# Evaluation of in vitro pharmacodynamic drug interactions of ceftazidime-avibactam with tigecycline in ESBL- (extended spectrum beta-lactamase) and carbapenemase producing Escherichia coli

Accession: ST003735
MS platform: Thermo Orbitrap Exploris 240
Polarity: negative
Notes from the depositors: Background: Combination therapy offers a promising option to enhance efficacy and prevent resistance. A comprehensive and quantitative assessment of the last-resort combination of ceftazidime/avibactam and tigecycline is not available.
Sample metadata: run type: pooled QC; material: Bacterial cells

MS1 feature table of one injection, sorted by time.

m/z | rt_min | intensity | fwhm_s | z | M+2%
258.9327 | 7.19 | 2.7e5 | 8 | - | -
137.1047 | 7.20 | 3.9e5 | 65 | - | -
253.9161 | 7.20 | 1.5e5 | 9 | - | -
195.8555 | 7.21 | 2.1e6 | 9 | - | -
61.0182 | 7.21 | 2.0e6 | 4 | - | -
89.0246 | 7.21 | 9.2e5 | 4 | - | -
173.8315 | 7.21 | 8.6e5 | 12 | - | -
234.9760 | 7.21 | 5.6e5 | 16 | - | -
201.0258 | 7.21 | 1.9e5 | 15 | 1 | -
217.0033 | 7.22 | 1.3e6 | 17 | 1 | 2
115.0596 | 7.22 | 1.4e5 | 7 | - | -
179.0383 | 7.22 | 1.1e5 | 5 | - | -
121.0887 | 7.23 | 1.0e6 | 8 | - | -
236.9715 | 7.23 | 2.2e5 | 16 | - | -
118.0697 | 7.23 | 1.7e5 | 11 | - | -
231.9787 | 7.23 | 1.5e5 | 16 | - | -
232.9756 | 7.23 | 1.2e5 | 15 | - | -
243.9675 | 7.23 | 1.1e5 | 12 | 1 | 41
171.8345 | 7.24 | 1.0e6 | 5 | - | -
162.8394 | 7.24 | 5.5e5 | 3 | - | -
367.8931 | 7.25 | 1.6e5 | 6 | - | -
61.0182 | 7.26 | 2.1e6 | 3 | - | -
125.9005 | 7.26 | 4.9e5 | 21 | - | -
127.8975 | 7.26 | 2.1e5 | 19 | - | -
216.9253 | 7.26 | 1.5e5 | 18 | - | -
218.9223 | 7.26 | 1.5e5 | 20 | - | -
123.9023 | 7.27 | 1.4e6 | 17 | - | -
201.8022 | 7.27 | 1.3e6 | 6 | - | -
193.8158 | 7.27 | 7.8e5 | 4 | - | -
170.8633 | 7.27 | 1.5e5 | 3 | - | -
189.8584 | 7.27 | 1.2e5 | 7 | - | -
153.8688 | 7.28 | 1.5e6 | 4 | - | -
155.8659 | 7.28 | 9.3e5 | 5 | - | -
174.8396 | 7.28 | 6.4e5 | 4 | - | -
73.0296 | 7.28 | 3.9e5 | 15 | - | -
125.8993 | 7.28 | 3.4e5 | 19 | - | -
154.8690 | 7.28 | 2.1e5 | 3 | - | -
176.8367 | 7.28 | 1.9e5 | 4 | - | -
187.8612 | 7.28 | 1.9e5 | 6 | - | -
157.8630 | 7.28 | 1.5e5 | 4 | - | -
134.8951 | 7.29 | 1.4e6 | 3 | - | -
167.8370 | 7.29 | 9.1e5 | 2 | - | -
229.0832 | 7.29 | 6.3e5 | 3 | - | -
172.8257 | 7.29 | 4.9e5 | 4 | - | -
365.8961 | 7.29 | 2.4e5 | 6 | - | -
261.8926 | 7.29 | 1.9e5 | 6 | - | -
263.8896 | 7.29 | 1.6e5 | 7 | - | -
297.8692 | 7.29 | 1.6e5 | 6 | - | -
299.8664 | 7.29 | 1.2e5 | 6 | - | -
156.8660 | 7.29 | 1.1e5 | 6 | - | -
61.0182 | 7.30 | 2.1e6 | 4 | - | -
257.8194 | 7.30 | 1.4e6 | 4 | - | -
175.8284 | 7.30 | 1.3e6 | 2 | - | -
172.7997 | 7.30 | 2.7e5 | 3 | - | -
119.9472 | 7.30 | 2.6e5 | 4 | - | -
171.0665 | 7.30 | 2.5e5 | 4 | - | -
246.9459 | 7.30 | 1.2e5 | 3 | - | -
316.7229 | 7.30 | 1.1e5 | 4 | - | -
116.9287 | 7.30 | 1.1e5 | 7 | - | -
164.8364 | 7.31 | 2.1e6 | 15 | 1 | 92
255.8223 | 7.31 | 1.4e6 | 4 | - | -
169.8339 | 7.31 | 8.6e5 | 6 | - | -
178.8233 | 7.31 | 5.5e5 | 6 | - | -
259.8163 | 7.31 | 4.4e5 | 4 | - | -
189.8615 | 7.31 | 3.6e5 | 4 | - | -
329.1530 | 7.31 | 2.5e5 | 5 | - | -
219.8456 | 7.31 | 1.6e5 | 7 | - | -
191.8587 | 7.31 | 1.5e5 | 2 | - | -
182.9303 | 7.31 | 1.3e5 | 6 | - | -
221.8426 | 7.31 | 1.3e5 | 7 | - | -
193.8541 | 7.31 | 1.1e5 | 4 | - | -
217.0300 | 7.31 | 1.1e5 | 6 | - | -
264.0414 | 7.31 | 1.0e5 | 3 | - | -
253.8271 | 7.31 | 1.0e5 | 4 | - | -
159.8454 | 7.33 | 1.2e6 | 15 | - | -
161.8425 | 7.33 | 1.2e6 | 29 | 1 | 41
92.9281 | 7.33 | 7.8e5 | 7 | - | -
136.8919 | 7.33 | 7.5e5 | 10 | - | -
138.8603 | 7.33 | 4.4e5 | 42 | - | -
194.9061 | 7.33 | 3.8e5 | 8 | - | -
265.0378 | 7.33 | 2.9e5 | 4 | - | -
172.8621 | 7.33 | 2.7e5 | 4 | - | -
135.8950 | 7.33 | 2.3e5 | 31 | - | -
157.9085 | 7.33 | 2.0e5 | 7 | - | -
178.8266 | 7.33 | 1.5e5 | 6 | - | -
173.8294 | 7.33 | 1.5e5 | 6 | - | -
236.1056 | 7.33 | 1.2e5 | 6 | - | -
331.1499 | 7.33 | 1.1e5 | 4 | - | -
137.8920 | 7.33 | 1.0e5 | 7 | - | -
155.9114 | 7.35 | 2.6e5 | 8 | - | -
164.8379 | 7.36 | 7.5e5 | 7 | - | -
257.1145 | 7.37 | 2.7e5 | 7 | - | -
168.8413 | 7.37 | 1.7e5 | 20 | - | -
144.8699 | 7.38 | 1.9e5 | 21 | - | -
128.8924 | 7.39 | 2.6e5 | 11 | - | -
112.9857 | 7.42 | 5.2e5 | 4 | - | -
146.8670 | 7.42 | 2.1e5 | 11 | - | -
130.8894 | 7.43 | 2.3e5 | 12 | 1 | -
60.0173 | 7.44 | 1.5e6 | 8 | 1 | -
168.8326 | 7.44 | 6.6e5 | 4 | - | -
332.9163 | 7.46 | 4.9e5 | 16 | - | -
168.9144 | 7.46 | 1.6e5 | 43 | - | -
259.9208 | 7.46 | 1.2e5 | 15 | - | -
330.9192 | 7.47 | 1.2e6 | 17 | - | -
312.9086 | 7.47 | 8.3e5 | 18 | - | -
276.9781 | 7.47 | 8.0e5 | 14 | - | -
172.9581 | 7.47 | 6.1e5 | 14 | - | -
168.8327 | 7.47 | 6.0e5 | 3 | - | -
232.9249 | 7.47 | 4.1e5 | 18 | - | -
329.9229 | 7.47 | 3.5e5 | 16 | - | -
220.9712 | 7.47 | 2.9e5 | 17 | - | -
234.9312 | 7.47 | 2.3e5 | 13 | - | -
154.9476 | 7.47 | 1.9e5 | 14 | - | -
257.9249 | 7.47 | 1.8e5 | 13 | - | -
275.9354 | 7.47 | 1.6e5 | 14 | - | -
170.8643 | 7.47 | 1.5e5 | 9 | - | -
172.8257 | 7.47 | 1.3e5 | 4 | - | -
253.9419 | 7.47 | 1.0e5 | 15 | - | -
275.9818 | 7.48 | 2.1e5 | 19 | - | -
336.8988 | 7.48 | 1.8e5 | 19 | 1 | -
132.8705 | 7.48 | 1.5e5 | 3 | - | -
174.9643 | 7.48 | 1.4e5 | 14 | - | -
328.1688 | 7.48 | 1.1e5 | 12 | - | -
217.0300 | 7.48 | 1.1e5 | 13 | - | -
94.9252 | 7.49 | 7.4e5 | 22 | - | -
252.9418 | 7.49 | 5.4e5 | 16 | - | -
197.9581 | 7.49 | 4.0e5 | 14 | - | -
215.0330 | 7.49 | 3.2e5 | 14 | - | -
241.0307 | 7.49 | 2.3e5 | 13 | - | -
311.9122 | 7.49 | 2.2e5 | 18 | - | -
166.9840 | 7.49 | 1.8e5 | 16 | - | -
197.0569 | 7.49 | 1.1e5 | 8 | - | -
200.9514 | 7.49 | 1.1e5 | 11 | - | -
112.9858 | 7.50 | 1.1e6 | 5 | - | -
250.9818 | 7.50 | 5.9e5 | 14 | - | -
145.0508 | 7.50 | 4.3e5 | 10 | - | -
131.0352 | 7.50 | 3.4e5 | 11 | 1 | -
173.0044 | 7.50 | 2.7e5 | 11 | - | -
254.9388 | 7.50 | 2.3e5 | 14 | - | -
199.9541 | 7.50 | 1.6e5 | 15 | - | -
241.0014 | 7.50 | 1.4e5 | 14 | - | -
203.1040 | 7.50 | 1.2e5 | 6 | - | -
175.0015 | 7.50 | 1.1e5 | 9 | - | -
198.9545 | 7.51 | 1.5e6 | 14 | - | -
293.1761 | 7.51 | 1.0e6 | 16 | - | -
313.9602 | 7.51 | 6.7e5 | 8 | 1 | 84
321.9509 | 7.51 | 5.8e5 | 5 | - | -
185.0836 | 7.51 | 5.7e5 | 7 | - | -
260.0195 | 7.51 | 3.9e5 | 8 | - | -
278.9751 | 7.51 | 3.2e5 | 15 | - | -
331.9192 | 7.51 | 2.8e5 | 17 | - | -
244.0456 | 7.51 | 2.7e5 | 6 | - | -
116.0355 | 7.51 | 2.4e5 | 13 | - | -
300.0410 | 7.51 | 1.5e5 | 6 | - | -
251.9454 | 7.51 | 1.5e5 | 14 | - | -
325.9463 | 7.51 | 1.5e5 | 6 | - | -
262.0167 | 7.51 | 1.3e5 | 7 | - | -
96.9698 | 7.51 | 1.2e5 | 21 | - | -
92.9281 | 7.52 | 1.1e6 | 15 | - | -
133.0523 | 7.52 | 9.9e5 | 4 | - | -
258.9212 | 7.52 | 6.5e5 | 16 | - | -
319.9541 | 7.52 | 4.1e5 | 5 | - | -
224.0607 | 7.52 | 3.8e5 | 6 | - | -
323.9487 | 7.52 | 2.9e5 | 6 | - | -
317.9529 | 7.52 | 2.5e5 | 7 | - | -
88.0041 | 7.52 | 2.2e5 | 13 | - | -
169.0605 | 7.52 | 1.8e5 | 6 | - | -
277.9780 | 7.52 | 1.6e5 | 14 | - | -
222.9909 | 7.52 | 1.5e5 | 14 | - | -
319.0079 | 7.52 | 1.3e5 | 14 | - | -
265.0377 | 7.52 | 1.2e5 | 13 | - | -
118.9927 | 7.52 | 1.2e5 | 13 | - | -
368.0384 | 7.52 | 1.1e5 | 7 | - | -
180.0668 | 7.53 | 1.1e6 | 7 | 1 | -
222.0636 | 7.53 | 8.8e5 | 7 | - | -
314.9056 | 7.53 | 3.3e5 | 18 | - | -
162.9827 | 7.53 | 2.5e5 | 14 | - | -
68.9958 | 7.53 | 1.5e5 | 11 | - | -
222.9682 | 7.53 | 1.5e5 | 14 | - | -
70.9462 | 7.53 | 1.5e5 | 13 | - | -
72.9432 | 7.53 | 1.4e5 | 8 | - | -
411.1373 | 7.53 | 1.3e5 | 5 | - | -
130.9575 | 7.53 | 1.2e5 | 14 | - | -
229.0831 | 7.54 | 1.4e6 | 6 | 1 | -
75.0088 | 7.54 | 6.5e5 | 9 | - | -
294.1794 | 7.54 | 2.0e5 | 14 | - | -
174.9643 | 7.54 | 1.5e5 | 6 | - | -
117.0195 | 7.55 | 1.6e6 | 11 | 1 | -
199.0458 | 7.55 | 3.0e5 | 11 | - | -
173.0821 | 7.55 | 2.6e5 | 11 | - | -
187.0977 | 7.55 | 2.5e5 | 11 | - | -
380.9061 | 7.55 | 1.5e5 | 15 | - | -
231.0720 | 7.55 | 1.2e5 | 6 | - | -
98.0249 | 7.55 | 1.2e5 | 40 | - | -
185.0569 | 7.57 | 2.3e5 | 6 | - | -
159.0665 | 7.57 | 1.5e5 | 13 | - | -
250.9454 | 7.57 | 1.2e5 | 17 | - | -
276.9318 | 7.58 | 5.0e5 | 15 | - | -
112.9994 | 7.58 | 2.6e5 | 12 | - | -
83.0252 | 7.59 | 9.4e5 | 25 | 1 | -
196.9945 | 7.59 | 1.5e5 | 14 | - | -
170.0921 | 7.60 | 4.6e5 | 29 | - | -
300.9682 | 7.60 | 2.6e5 | 21 | - | -
102.0198 | 7.60 | 1.2e5 | 14 | - | -
252.9788 | 7.61 | 2.8e5 | 14 | - | -
313.9086 | 7.61 | 1.9e5 | 18 | - | -
96.9222 | 7.61 | 1.2e5 | 18 | - | -
166.8351 | 7.62 | 1.4e6 | 2 | - | -
210.9318 | 7.62 | 1.1e6 | 16 | - | -
75.0088 | 7.62 | 7.2e5 | 16 | - | -
209.9344 | 7.62 | 2.5e5 | 16 | - | -
288.9091 | 7.62 | 2.0e5 | 26 | - | -
286.9121 | 7.63 | 4.5e5 | 19 | - | -
224.0405 | 7.63 | 3.7e5 | 4 | - | -
60.0173 | 7.64 | 1.9e6 | 3 | - | -
156.0435 | 7.64 | 1.8e6 | 3 | 1 | -
89.0245 | 7.64 | 1.4e6 | 7 | - | -
168.8326 | 7.64 | 8.0e5 | 9 | - | -
170.8294 | 7.64 | 4.1e5 | 8 | - | -
129.0559 | 7.64 | 1.9e5 | 29 | - | -
177.8255 | 7.64 | 1.2e5 | 8 | - | -
134.8949 | 7.65 | 1.9e6 | 3 | - | -
123.9022 | 7.65 | 9.1e5 | 12 | - | -
125.9005 | 7.65 | 4.1e5 | 12 | - | -
172.8424 | 7.65 | 1.5e5 | 11 | - | -
244.9654 | 7.65 | 1.1e5 | 9 | - | -
136.8634 | 7.66 | 2.2e6 | 12 | - | -
193.8157 | 7.66 | 3.3e5 | 10 | - | -
172.8356 | 7.66 | 2.7e5 | 5 | - | -
249.1265 | 7.66 | 2.6e5 | 4 | - | -
146.0460 | 7.66 | 2.0e5 | 6 | - | -
106.0412 | 7.66 | 1.8e5 | 14 | - | -
221.8426 | 7.66 | 1.6e5 | 10 | - | -
172.8616 | 7.66 | 1.6e5 | 7 | - | -
217.0199 | 7.66 | 1.5e5 | 14 | - | -
172.8006 | 7.66 | 1.3e5 | 14 | - | -
101.0245 | 7.66 | 1.1e5 | 26 | - | -
60.0172 | 7.67 | 2.2e6 | 3 | - | -
134.8948 | 7.67 | 2.0e6 | 8 | - | -
255.8222 | 7.67 | 1.5e6 | 7 | - | -
175.8284 | 7.67 | 7.9e5 | 23 | - | -
221.8007 | 7.67 | 7.7e5 | 7 | - | -
158.8470 | 7.67 | 6.2e5 | 12 | - | -
225.7960 | 7.67 | 5.5e5 | 6 | - | -
240.9698 | 7.67 | 3.5e5 | 9 | - | -
172.8365 | 7.67 | 3.0e5 | 3 | - | -
125.8992 | 7.67 | 2.6e5 | 12 | - | -
219.8455 | 7.67 | 2.3e5 | 7 | - | -
242.9666 | 7.67 | 2.0e5 | 10 | - | -
172.7995 | 7.67 | 1.4e5 | 16 | - | -
191.8588 | 7.67 | 1.3e5 | 6 | - | -
263.8895 | 7.67 | 1.2e5 | 6 | - | -
257.8193 | 7.68 | 1.6e6 | 7 | - | -
223.7985 | 7.68 | 9.1e5 | 7 | - | -
158.0406 | 7.68 | 5.3e5 | 6 | - | -
73.0296 | 7.68 | 3.2e5 | 23 | - | -
155.0020 | 7.68 | 3.1e5 | 11 | - | -
156.9911 | 7.68 | 2.7e5 | 9 | - | -
265.0750 | 7.68 | 2.6e5 | 9 | - | -
156.9125 | 7.68 | 2.1e5 | 18 | - | -
209.9492 | 7.68 | 1.9e5 | 6 | - | -
261.8924 | 7.68 | 1.3e5 | 6 | - | -
116.9726 | 7.68 | 1.2e5 | 14 | - | -
256.8221 | 7.68 | 1.1e5 | 7 | - | -
217.0032 | 7.69 | 4.9e5 | 11 | 1 | -
259.8163 | 7.69 | 4.7e5 | 8 | - | -
182.9302 | 7.69 | 3.5e5 | 7 | - | -
157.9084 | 7.69 | 2.9e5 | 10 | - | -
189.8615 | 7.69 | 2.0e5 | 7 | - | -
192.9587 | 7.69 | 1.8e5 | 13 | - | -
180.0879 | 7.69 | 1.6e5 | 6 | - | -
258.8191 | 7.69 | 1.2e5 | 6 | - | -
166.8368 | 7.70 | 8.7e5 | 9 | - | -
141.0171 | 7.70 | 6.3e5 | 9 | 1 | -
184.9274 | 7.70 | 1.6e5 | 7 | - | -
227.7938 | 7.70 | 1.5e5 | 6 | - | -
198.8086 | 7.70 | 1.5e5 | 11 | - | -
170.8398 | 7.70 | 1.1e5 | 8 | - | -
60.0173 | 7.71 | 2.2e6 | 6 | - | -
234.9760 | 7.71 | 1.8e5 | 11 | - | -
174.8395 | 7.71 | 1.6e5 | 12 | - | -
227.2018 | 7.71 | 1.1e5 | 10 | - | -
155.9113 | 7.72 | 3.6e5 | 10 | - | -
170.8383 | 7.72 | 2.7e5 | 7 | - | -
168.8065 | 7.72 | 1.1e5 | 23 | - | -
166.8354 | 7.73 | 1.3e6 | 12 | - | -
168.8326 | 7.73 | 7.1e5 | 8 | - | -
194.9060 | 7.73 | 3.3e5 | 12 | - | -
276.9780 | 7.73 | 2.9e5 | 6 | - | -
89.0245 | 7.75 | 1.3e6 | 2 | - | -
128.0355 | 7.75 | 1.1e6 | 4 | - | -
133.0522 | 7.75 | 1.4e5 | 2 | - | -
209.9343 | 7.75 | 1.2e5 | 4 | - | -
278.9751 | 7.75 | 1.1e5 | 6 | - | -
61.0181 | 7.76 | 1.4e6 | 3 | - | -
128.8923 | 7.77 | 1.8e5 | 8 | 1 | -
311.9123 | 7.77 | 1.1e5 | 8 | - | -
60.0173 | 7.78 | 1.3e6 | 2 | - | -
145.0508 | 7.82 | 3.5e5 | 9 | - | -
131.0352 | 7.82 | 3.0e5 | 10 | 1 | -
159.0665 | 7.82 | 1.2e5 | 12 | - | -
117.0195 | 7.83 | 1.8e6 | 4 | 1 | 1
83.0252 | 7.84 | 7.4e5 | 3 | - | -
72.9432 | 7.84 | 1.6e5 | 9 | - | -
70.9462 | 7.85 | 2.0e5 | 9 | - | -
117.0195 | 7.86 | 1.6e6 | 6 | 1 | -
102.0198 | 7.86 | 1.1e5 | 13 | - | -
123.9022 | 7.88 | 3.0e5 | 3 | - | -
197.9581 | 7.88 | 1.5e5 | 14 | - | -
128.0355 | 7.89 | 5.6e5 | 6 | - | -
198.9545 | 7.90 | 6.1e5 | 13 | - | -
258.9212 | 7.90 | 3.2e5 | 14 | - | -
276.9318 | 7.90 | 2.7e5 | 14 | - | -
68.9958 | 7.90 | 1.4e5 | 9 | - | -
329.9230 | 7.92 | 1.6e5 | 7 | - | -
330.9192 | 7.93 | 6.8e5 | 7 | 1 | 37
252.9418 | 7.93 | 2.4e5 | 16 | - | -
92.9281 | 7.94 | 8.9e5 | 3 | - | -
175.8285 | 7.94 | 2.9e5 | 4 | - | -
210.9318 | 7.95 | 4.4e5 | 6 | - | -
312.9086 | 7.95 | 3.6e5 | 9 | 1 | 47
276.9781 | 7.95 | 2.6e5 | 6 | - | -
286.9122 | 7.95 | 2.2e5 | 7 | - | -
158.9394 | 7.95 | 1.5e5 | 9 | - | -
300.9682 | 7.95 | 1.4e5 | 6 | - | -
209.9344 | 7.95 | 1.3e5 | 5 | - | -
165.8374 | 7.95 | 1.2e5 | 6 | - | -
278.9752 | 7.95 | 1.1e5 | 5 | - | -
208.9348 | 7.96 | 1.1e6 | 6 | - | -
166.8368 | 7.96 | 7.3e5 | 6 | - | -
94.9252 | 7.96 | 6.4e5 | 8 | - | -
157.9085 | 7.96 | 2.9e5 | 4 | - | -
250.9818 | 7.96 | 1.8e5 | 6 | - | -
187.0726 | 7.96 | 1.6e5 | 4 | - | -
146.0461 | 7.96 | 1.1e5 | 5 | - | -
136.8634 | 7.97 | 2.0e6 | 8 | - | -
134.8948 | 7.97 | 1.8e6 | 6 | - | -
166.8352 | 7.97 | 1.1e6 | 6 | - | -
108.9021 | 7.97 | 7.7e5 | 4 | - | -
169.8339 | 7.97 | 7.1e5 | 4 | - | -
194.9061 | 7.97 | 4.1e5 | 4 | - | -
175.8284 | 7.97 | 3.7e5 | 3 | - | -
155.9114 | 7.97 | 3.2e5 | 4 | - | -
192.9588 | 7.97 | 1.9e5 | 8 | - | -
176.8263 | 7.98 | 2.0e6 | 5 | - | -
174.8272 | 7.98 | 1.6e6 | 5 | - | -
141.0171 | 7.98 | 1.3e6 | 3 | - | -
167.8370 | 7.98 | 7.0e5 | 4 | - | -
153.8688 | 7.98 | 6.6e5 | 4 | - | -
182.9302 | 7.98 | 5.3e5 | 3 | 1 | 44
155.8659 | 7.98 | 3.8e5 | 4 | - | -
171.8320 | 7.98 | 3.1e5 | 4 | 1 | 36
178.8233 | 7.98 | 2.0e5 | 4 | - | -
121.0887 | 7.98 | 2.0e5 | 40 | - | -
191.8587 | 7.98 | 1.4e5 | 3 | - | -
269.2124 | 7.98 | 1.1e5 | 44 | - | -
60.0173 | 7.99 | 2.3e6 | 4 | 1 | -
221.8007 | 7.99 | 2.0e6 | 4 | - | -
89.0245 | 7.99 | 1.4e6 | 20 | - | -
134.8661 | 7.99 | 1.3e6 | 4 | - | -
225.7960 | 7.99 | 1.3e6 | 4 | - | -
189.8615 | 7.99 | 3.0e5 | 3 | - | -
227.7938 | 7.99 | 2.9e5 | 4 | - | -
137.1047 | 7.99 | 2.4e5 | 46 | - | -
332.6971 | 7.99 | 2.3e5 | 3 | - | -
281.2488 | 7.99 | 1.8e5 | 53 | - | -
334.6945 | 7.99 | 1.6e5 | 3 | - | -
127.8975 | 7.99 | 1.4e5 | 8 | - | -
119.9472 | 7.99 | 1.3e5 | 4 | - | -
123.9022 | 8.00 | 9.4e5 | 9 | - | -
83.0252 | 8.00 | 7.7e5 | 10 | - | -
110.8991 | 8.00 | 6.2e5 | 6 | - | -
125.9005 | 8.00 | 3.3e5 | 9 | - | -
216.9253 | 8.00 | 1.4e5 | 8 | - | -
218.9223 | 8.00 | 1.2e5 | 8 | - | -
330.7000 | 8.00 | 1.2e5 | 3 | - | -
87.0089 | 8.01 | 3.1e5 | 47 | - | -
125.8993 | 8.01 | 2.4e5 | 9 | - | -
116.9726 | 8.01 | 2.0e5 | 8 | - | -
155.8743 | 8.01 | 1.3e5 | 3 | - | -
221.0308 | 8.03 | 2.7e5 | 3 | - | -
112.9226 | 8.03 | 1.5e5 | 15 | - | -
102.0562 | 8.03 | 1.3e5 | 9 | - | -
101.0246 | 8.03 | 1.2e5 | 53 | - | -
132.8680 | 8.04 | 1.4e6 | 3 | - | -
119.0171 | 8.04 | 1.6e5 | 12 | - | -
158.9107 | 8.04 | 1.5e5 | 13 | - | -
402.8336 | 8.04 | 1.4e5 | 6 | - | -
179.0383 | 8.04 | 1.4e5 | 12 | - | -
404.8311 | 8.04 | 1.3e5 | 5 | - | -
304.8562 | 8.04 | 1.3e5 | 6 | - | -
500.8103 | 8.04 | 1.1e5 | 6 | - | -
61.9884 | 8.05 | 1.8e6 | 7 | - | -
118.9309 | 8.06 | 2.5e5 | 8 | - | -
159.9655 | 8.06 | 1.8e5 | 16 | - | -
136.9418 | 8.06 | 1.1e5 | 6 | - | -
414.8600 | 8.06 | 1.1e5 | 8 | - | -
306.8535 | 8.06 | 1.1e5 | 5 | - | -
328.9008 | 8.07 | 1.1e6 | 7 | 1 | 53
134.9435 | 8.07 | 1.1e6 | 5 | - | -
